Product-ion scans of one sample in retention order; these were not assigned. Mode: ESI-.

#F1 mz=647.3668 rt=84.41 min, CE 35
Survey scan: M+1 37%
m/z 279.266(5) 415.405(3) 433.304(2) 447.457(2) 504.398(100) 505.009(3) 519.840(4) 543.183(3) 575.270(3) 583.251(3) 601.287(11) 611.740(4) 629.098(14)

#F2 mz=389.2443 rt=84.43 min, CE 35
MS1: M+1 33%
m/z 159.067(3) 281.077(2) 325.309(2) 343.176(10) 345.236(6) 371.349(100) 373.378(8)

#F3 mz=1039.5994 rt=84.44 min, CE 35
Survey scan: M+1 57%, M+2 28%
m/z 518.511(70) 637.191(55) 666.974(23) 680.982(14) 755.480(100) 782.766(75) 885.396(22) 903.445(30) 926.657(38) 930.925(95) 938.991(9) 957.262(25) 961.212(67) 990.632(21) 995.504(22) 1021.122(25)

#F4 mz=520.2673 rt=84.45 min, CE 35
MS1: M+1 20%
m/z 152.979(4) 154.017(7) 155.086(2) 229.979(2) 239.959(3) 313.276(2) 433.288(10) 434.230(35) 435.356(100) 454.558(5) 476.213(6) 503.529(8) 504.306(7) 506.594(3) 515.288(5)

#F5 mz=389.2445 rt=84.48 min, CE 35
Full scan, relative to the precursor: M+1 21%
m/z 343.387(10) 345.287(2) 353.309(3) 371.297(100) 372.338(16) 373.315(14) 374.384(2)

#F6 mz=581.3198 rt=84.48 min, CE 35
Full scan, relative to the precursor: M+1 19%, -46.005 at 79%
m/z 223.103(13) 241.108(10) 248.078(13) 253.269(9) 271.163(8) 315.255(6) 405.387(7) 409.392(5) 459.380(5) 504.324(100) 516.310(11) 521.075(6) 523.591(11) 527.677(6) 529.812(5) 535.145(14) 537.223(13) 563.967(14)

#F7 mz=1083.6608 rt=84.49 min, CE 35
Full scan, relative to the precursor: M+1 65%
m/z 507.341(23) 625.502(11) 711.371(100) 767.318(8) 771.294(19) 777.833(20) 789.511(40) 822.674(92) 841.517(21) 895.145(15) 947.245(14) 964.711(31) 971.336(14) 973.444(15) 1039.105(42) 1064.741(39) 1065.362(16)

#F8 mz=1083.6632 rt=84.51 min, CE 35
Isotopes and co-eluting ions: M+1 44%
m/z 459.425(29) 563.068(100) 611.778(15) 630.667(73) 691.489(16) 792.857(82) 811.251(44) 883.199(61) 919.535(22) 920.833(40) 987.398(24) 1003.204(28) 1018.113(22) 1033.686(95) 1051.418(71)

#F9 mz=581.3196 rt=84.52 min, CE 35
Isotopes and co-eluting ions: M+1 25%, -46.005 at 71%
m/z 241.133(7) 315.224(8) 338.194(8) 407.249(5) 415.235(6) 421.667(13) 433.723(5) 493.456(6) 504.431(100) 508.106(11) 521.716(27) 545.424(6) 550.649(7) 552.505(7) 553.434(7) 554.415(5) 563.351(15) 564.489(20)

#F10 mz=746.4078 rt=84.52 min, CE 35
m/z 231.140(18) 255.092(16) 279.313(65) 369.206(25) 412.487(14) 418.353(22) 490.195(44) 504.598(30) 507.433(25) 519.978(23) 556.578(22) 617.577(15) 618.841(33) 623.421(24) 632.324(16) 688.523(58) 700.590(20) 728.781(100)

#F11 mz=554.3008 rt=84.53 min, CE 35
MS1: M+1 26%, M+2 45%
m/z 203.864(3) 436.525(7) 492.786(5) 504.391(100) 508.711(2) 510.416(11) 516.369(4) 517.973(2)

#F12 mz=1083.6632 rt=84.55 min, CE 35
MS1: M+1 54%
m/z 579.194(55) 688.196(11) 774.424(26) 788.264(15) 812.837(19) 831.187(67) 913.786(26) 946.146(10) 963.885(59) 976.697(100) 1022.513(35) 1023.912(16) 1040.595(63) 1066.804(9)

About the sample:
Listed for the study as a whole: Petroselinum crispum, blank sample
Acquired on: LTQ-FT (Thermo Fisher Scientific)
Run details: organism: Petroselinum crispum; cultivar: Paramount; treatment: cultivation shelf grown
Study: LC-MS analysis of parsley
Accession: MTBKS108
